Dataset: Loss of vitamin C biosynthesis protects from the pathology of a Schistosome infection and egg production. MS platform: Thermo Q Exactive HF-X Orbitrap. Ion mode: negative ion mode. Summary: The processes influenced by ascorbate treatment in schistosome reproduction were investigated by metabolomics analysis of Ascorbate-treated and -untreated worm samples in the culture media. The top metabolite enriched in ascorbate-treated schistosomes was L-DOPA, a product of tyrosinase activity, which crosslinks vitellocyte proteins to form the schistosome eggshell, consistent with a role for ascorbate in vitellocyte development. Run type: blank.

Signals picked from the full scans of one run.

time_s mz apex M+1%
547 219.062 1.3e5 -
547 255.158 1.2e5 -
547 380.935 8.5e4 -
547 164.035 7.5e4 -
547 271.105 6.9e4 -
547 299.259 6.6e4 -
547 154.966 6.6e4 -
547 270.216 6.2e4 -
547 96.952 5.4e4 -
548 260.976 1.2e5 -
548 255.241 9.6e4 -
548 78.960 5.5e4 -
548 204.913 5.0e4 -
549 101.024 8.5e5 -
549 165.016 3.5e5 -
549 147.030 3.0e5 -
549 174.947 2.8e5 -
549 298.932 1.5e5 -
549 185.082 1.1e5 -
549 227.165 9.0e4 -
549 289.116 7.7e4 -
549 283.354 6.8e4 -
549 276.950 6.5e4 -
549 364.961 5.1e4 -
549 213.113 5.1e4 -
549 283.029 4.9e4 -
550 78.959 1.2e6 -
550 112.040 1.9e5 -
550 96.009 1.4e5 -
550 216.929 9.8e4 -
550 155.038 6.1e4 -
550 165.037 6.0e4 -
550 123.009 5.7e4 -
550 141.048 5.5e4 -
550 137.044 4.9e4 -
550 378.880 4.7e4 -
551 106.041 4.5e5 -
551 121.055 1.1e5 -
551 124.004 7.2e4 -
551 132.057 6.2e4 -
551 125.036 6.0e4 -
551 82.030 5.9e4 -
551 134.036 5.7e4 -
551 107.036 5.6e4 -
551 282.252 4.9e4 -
551 396.909 4.8e4 -
551 141.092 4.8e4 -
552 178.973 3.8e5 -
552 115.004 2.8e5 -
552 175.025 2.5e5 -
552 181.014 1.8e5 -
552 194.947 1.2e5 -
552 236.988 1.1e5 -
552 282.958 1.1e5 -
552 283.257 8.9e4 -
552 99.020 7.0e4 -
552 151.051 6.8e4 -
552 360.870 6.4e4 -
552 314.906 6.2e4 -
552 163.051 5.2e4 -
552 121.040 5.0e4 -
552 149.024 4.7e4 -
553 83.025 2.5e5 -
553 111.009 1.3e5 -
553 160.025 1.2e5 -
553 123.020 5.8e4 -
553 155.947 5.8e4 -
553 283.274 5.8e4 -
553 311.296 5.2e4 -
553 233.924 5.2e4 -
553 155.066 5.0e4 -
555 98.025 2.4e5 -
555 179.035 1.0e5 -
555 426.022 8.7e4 -
555 91.030 8.1e4 -
555 283.192 6.9e4 -
555 252.924 5.4e4 -
555 97.041 5.3e4 -
556 164.980 4.2e5 -
556 109.041 2.1e5 -
556 119.011 1.5e5 -
556 103.040 8.7e4 -
556 283.176 7.4e4 -
556 154.966 7.3e4 -
556 140.986 6.4e4 -
556 162.020 5.7e4 -
557 156.991 1.3e6 -
557 139.015 5.2e4 -
558 165.058 4.2e5 -
558 255.226 1.2e5 -
558 241.181 7.3e4 -
558 79.957 7.0e4 -
559 145.051 1.2e5 -
559 166.015 8.4e4 -
559 165.011 5.5e4 -
560 203.023 8.1e4 -
562 283.255 9.2e4 -
562 283.352 6.8e4 -
562 94.995 5.3e4 -
563 179.056 8.6e5 -
563 134.047 6.0e5 -
563 145.014 5.3e5 8
563 283.257 8.4e4 -
563 173.118 6.9e4 -
563 118.969 6.8e4 -
564 101.024 9.1e5 -
564 103.004 6.6e5 -
564 255.226 1.2e5 -
564 184.062 5.5e4 -
564 156.030 5.1e4 -
565 255.308 1.3e5 -
566 179.056 8.2e5 -
566 255.159 9.6e4 -
566 240.081 7.2e4 -
567 121.005 8.3e4 -
567 152.986 6.1e4 -
567 157.062 5.6e4 -
567 186.114 4.8e4 -
567 140.986 4.8e4 -
569 119.011 1.4e5 -
569 169.087 6.2e4 -
570 147.030 7.9e4 -
570 141.019 5.8e4 -
570 84.991 5.5e4 -
571 127.051 7.3e4 -
571 112.052 6.7e4 -
571 119.032 6.0e4 -
571 139.051 4.8e4 -
572 106.041 3.3e5 -
572 164.979 3.1e5 -
572 236.988 1.4e5 -
572 165.005 4.9e4 -
573 115.004 3.1e5 -
573 314.965 7.7e4 -
576 83.025 1.7e5 -
576 91.030 5.6e4 -
576 110.036 5.4e4 -
576 132.057 5.1e4 -
577 96.970 1.2e6 -
577 255.241 6.0e4 -
577 107.036 5.0e4 -
578 89.024 1.7e6 -
578 199.969 7.4e5 -
578 135.971 6.7e5 -
578 165.058 3.3e5 -
578 201.965 5.9e4 -
578 121.027 5.4e4 -
581 156.991 8.3e5 -
583 165.059 2.0e5 -
583 165.016 1.6e5 -
586 165.058 2.1e5 -
587 139.043 7.7e4 -
587 255.160 5.7e4 -
588 182.997 5.8e4 -
588 135.030 5.3e4 -
591 255.158 6.5e4 -
591 152.986 6.3e4 -
592 89.024 1.6e6 -
596 119.011 8.9e4 -
596 255.225 6.4e4 -
596 141.019 4.9e4 -
597 89.024 1.6e6 -
597 156.991 1.1e6 -
597 96.970 7.7e5 -
597 172.830 5.9e4 -
598 165.058 2.9e5 -
598 181.014 7.5e4 -
599 141.019 5.9e4 -
599 155.038 5.0e4 -
600 165.006 5.2e4 -
601 168.836 6.5e4 -
601 92.012 4.8e4 -
603 135.045 4.5e5 -
603 375.116 7.2e4 -
603 77.040 5.6e4 -
606 180.067 5.2e4 -
607 179.056 1.1e6 -
607 239.077 7.6e5 -
607 155.005 9.0e4 -
612 319.024 8.1e4 -
613 135.971 1.4e6 -
613 154.062 5.6e5 7
613 272.883 3.1e5 -
613 325.184 2.7e5 22
613 165.015 2.2e5 -
613 132.923 1.5e5 -
613 236.023 1.3e5 -
613 170.833 1.2e5 -
613 132.030 1.2e5 -
613 198.992 1.1e5 -
613 165.057 1.1e5 -
613 326.111 1.0e5 -
613 174.041 9.8e4 -
613 77.040 9.0e4 -
613 180.060 7.7e4 -
613 265.148 7.2e4 -
613 165.026 6.8e4 -
613 137.967 6.1e4 -
613 192.911 5.9e4 -
613 165.033 5.9e4 -
613 356.898 5.4e4 -
613 80.012 5.4e4 -
614 165.059 3.4e5 -
614 311.169 2.8e5 -
614 165.023 2.7e5 -
614 114.936 1.3e5 -
614 135.030 9.2e4 -
614 237.125 7.4e4 -
614 155.037 7.3e4 -
614 343.995 7.1e4 -
614 280.958 6.5e4 -
614 388.892 6.4e4 -
614 253.914 6.0e4 -
614 335.902 5.5e4 -
614 313.004 5.5e4 -
614 165.041 5.3e4 -
614 172.098 5.0e4 -
615 174.937 3.6e5 -
615 252.915 3.3e5 -
615 137.940 2.5e5 -
615 291.083 1.6e5 -
615 212.075 1.4e5 -
615 298.922 1.2e5 -
615 273.883 7.8e4 -
615 243.062 6.3e4 -
615 283.192 5.9e4 -
615 180.989 4.7e4 -
617 270.926 3.2e5 -
617 261.073 2.8e5 12
617 194.927 1.7e5 -
617 139.043 1.4e5 -
617 139.007 1.3e5 -
617 236.992 5.4e4 -
617 282.208 5.2e4 -
617 180.088 4.8e4 -
618 165.021 2.3e5 -
618 170.997 1.3e5 -
618 143.021 6.6e4 -
618 312.172 6.4e4 -
618 292.821 6.0e4 -
618 155.046 6.0e4 -
618 166.015 6.0e4 -
618 182.997 4.8e4 -
618 322.941 4.8e4 -
619 156.991 1.6e6 -
619 165.015 2.8e5 -
619 165.067 9.5e4 -
619 140.986 7.8e4 -
619 328.985 4.9e4 -
619 259.921 4.7e4 -
619 348.105 4.7e4 -
620 204.971 6.7e4 -
620 283.354 5.4e4 -
620 220.887 5.1e4 -
620 171.077 4.8e4 -
621 76.970 1.9e5 -
621 282.948 1.3e5 -
621 440.133 1.2e5 -
621 255.309 1.1e5 -
621 132.995 9.3e4 -
621 147.946 7.5e4 -
621 139.938 4.9e4 -
622 123.902 3.1e5 -
622 210.972 2.9e5 -
622 203.056 1.4e5 -
622 396.865 5.9e4 -
622 247.057 5.8e4 -
622 234.976 5.2e4 -
622 292.892 4.9e4 -
624 275.089 1.0e6 11
624 288.950 4.4e5 -
624 164.980 3.9e5 -
624 158.009 1.9e5 -
624 119.010 1.5e5 -
624 287.953 1.4e5 -
624 270.939 9.6e4 -
624 209.976 8.8e4 -
624 90.995 8.6e4 -
624 138.988 7.7e4 -
624 366.927 7.2e4 -
624 140.986 6.8e4 -
624 90.010 5.3e4 -
624 141.924 5.0e4 -
625 88.988 1.3e6 -
625 336.899 2.2e5 24
625 255.157 1.1e5 -
625 94.993 1.0e5 -
625 271.105 7.7e4 -
625 283.176 6.3e4 -
625 378.870 5.1e4 -
625 306.077 4.7e4 -
626 174.937 1.1e6 -
626 168.981 4.6e5 -
626 200.945 3.6e5 -
626 137.987 1.2e5 -
626 210.008 5.8e4 -
626 242.985 5.1e4 -
627 254.911 1.1e5 -
627 194.937 1.1e5 -
627 348.903 1.0e5 -
627 125.899 8.4e4 -
627 330.892 8.3e4 -
627 360.860 7.4e4 -
627 271.925 6.7e4 -
627 272.922 6.3e4 -
627 90.028 6.1e4 -
627 233.155 5.5e4 -
627 87.047 5.4e4 -
628 252.915 1.1e6 -
628 165.059 2.9e5 -
628 195.927 2.5e5 -
628 136.991 1.5e5 -
628 225.424 1.3e5 -
628 175.937 1.3e5 -
628 121.039 1.1e5 -
628 176.933 1.0e5 -
628 358.851 1.0e5 -
628 296.922 9.7e4 -
628 155.038 7.6e4 -
628 254.894 6.5e4 -
628 434.753 5.2e4 -
628 127.897 5.0e4 -
628 154.087 5.0e4 -
629 232.883 7.0e5 -
629 218.944 5.5e5 -
629 176.917 5.1e5 -
629 79.957 4.6e5 -
629 97.959 3.9e5 -
629 196.885 3.6e5 -
629 178.963 2.9e5 -
629 134.916 2.5e5 -
629 336.859 2.2e5 -
629 254.865 2.1e5 -
629 218.905 2.0e5 -
629 352.833 1.7e5 -
629 200.986 1.5e5 -
629 374.815 1.4e5 -
629 312.894 1.4e5 -
629 456.808 1.2e5 -
629 308.048 1.0e5 -
629 156.927 7.9e4 -
629 180.891 7.3e4 -
629 314.896 6.8e4 -
629 300.492 6.7e4 -
629 240.970 6.3e4 -
629 342.877 6.2e4 -
629 374.899 6.2e4 -
629 139.040 5.7e4 -
629 180.067 5.4e4 -
629 167.058 5.3e4 -
629 315.254 4.9e4 -
630 276.847 2.9e5 -
630 238.892 2.7e5 -
630 260.873 2.3e5 -
630 358.841 1.4e5 -
630 472.782 1.4e5 -
630 217.948 1.3e5 -
630 292.821 1.2e5 -
630 391.021 8.6e4 -
630 396.797 8.3e4 -
630 322.918 7.9e4 -
630 160.949 7.5e4 -
630 116.960 6.5e4 -
630 418.779 6.4e4 -
630 101.026 6.3e4 -
632 270.925 5.1e5 -
632 253.914 1.4e5 -
632 374.824 5.4e4 -
632 77.874 5.3e4 -
633 138.971 1.0e6 -
633 291.084 2.6e5 -
634 261.073 4.9e5 7
634 297.153 1.2e5 -
634 132.030 8.5e4 -
635 339.200 1.1e5 -
635 329.031 1.0e5 -
635 247.057 9.7e4 -
635 165.030 5.6e4 -
635 330.921 5.4e4 -
636 154.062 5.7e5 -
636 164.980 3.5e5 -
636 111.009 2.5e5 -
636 352.105 6.0e4 -
636 238.109 5.6e4 -
637 156.991 1.5e6 -
637 89.024 1.5e6 -
637 140.986 8.8e4 -
637 196.983 6.5e4 -
637 283.192 5.8e4 -
637 90.010 4.8e4 -
639 121.005 9.9e4 -
639 147.030 8.7e4 -
639 237.092 5.4e4 -
640 167.026 1.1e5 -
640 165.006 8.2e4 -
640 278.929 6.3e4 -
640 164.012 5.1e4 -
641 116.972 2.0e5 -
641 254.961 6.4e4 -
641 94.996 6.3e4 -
